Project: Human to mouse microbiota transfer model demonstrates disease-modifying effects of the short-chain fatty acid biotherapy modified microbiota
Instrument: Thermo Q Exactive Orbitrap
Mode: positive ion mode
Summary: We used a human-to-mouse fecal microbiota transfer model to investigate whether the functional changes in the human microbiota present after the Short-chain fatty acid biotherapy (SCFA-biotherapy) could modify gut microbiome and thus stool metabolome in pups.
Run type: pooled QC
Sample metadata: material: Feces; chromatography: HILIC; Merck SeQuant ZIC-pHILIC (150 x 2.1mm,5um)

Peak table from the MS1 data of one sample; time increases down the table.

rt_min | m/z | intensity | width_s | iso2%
3.87 | 90.0660 | 7.8e5 | 13 | -
3.87 | 90.2905 | 3.9e5 | 5 | -
3.89 | 86.9520 | 1.1e6 | 5 | -
3.89 | 717.5853 | 8.2e5 | 13 | -
3.89 | 544.3406 | 7.6e5 | 7 | -
3.89 | 214.0913 | 7.3e5 | 28 | -
3.89 | 104.0708 | 7.2e5 | 11 | -
3.90 | 89.0598 | 1.5e6 | 20 | -
3.90 | 648.6295 | 1.3e6 | 32 | -
3.90 | 728.5212 | 1.1e6 | 24 | -
3.90 | 329.1504 | 7.9e5 | 19 | -
3.90 | 616.3020 | 6.5e5 | 10 | -
3.92 | 428.3743 | 1.2e6 | 16 | -
3.92 | 663.5763 | 8.8e5 | 13 | -
3.92 | 906.2812 | 7.6e5 | 14 | -
3.92 | 339.2905 | 7.5e5 | 75 | -
3.92 | 210.1130 | 5.6e5 | 8 | -
3.93 | 245.1864 | 1.1e6 | 18 | -
3.93 | 787.5292 | 8.9e5 | 16 | -
3.93 | 718.6009 | 8.2e5 | 9 | -
3.93 | 347.1607 | 7.8e5 | 19 | -
3.93 | 229.1422 | 4.5e5 | 10 | -
3.93 | 86.7280 | 3.8e5 | 8 | -
3.95 | 577.5197 | 1.2e6 | 50 | -
3.95 | 611.5450 | 1.2e6 | 49 | -
3.95 | 724.5284 | 1.1e6 | 31 | -
3.95 | 86.9509 | 1.1e6 | 12 | -
3.95 | 584.5264 | 9.3e5 | 21 | -
3.95 | 426.3591 | 7.6e5 | 6 | -
3.96 | 523.3603 | 1.5e6 | 26 | -
3.96 | 644.4089 | 9.9e5 | 7 | -
3.96 | 691.5095 | 9.4e5 | 7 | -
3.96 | 605.6846 | 8.8e5 | 5 | -
3.96 | 755.5422 | 7.9e5 | 15 | -
3.96 | 255.1136 | 6.5e5 | 6 | -
3.96 | 612.2990 | 6.0e5 | 8 | -
3.96 | 130.0866 | 5.7e5 | 10 | -
3.98 | 90.0664 | 8.2e5 | 9 | -
3.98 | 87.2871 | 7.8e5 | 8 | -
3.98 | 101.0963 | 7.3e5 | 14 | -
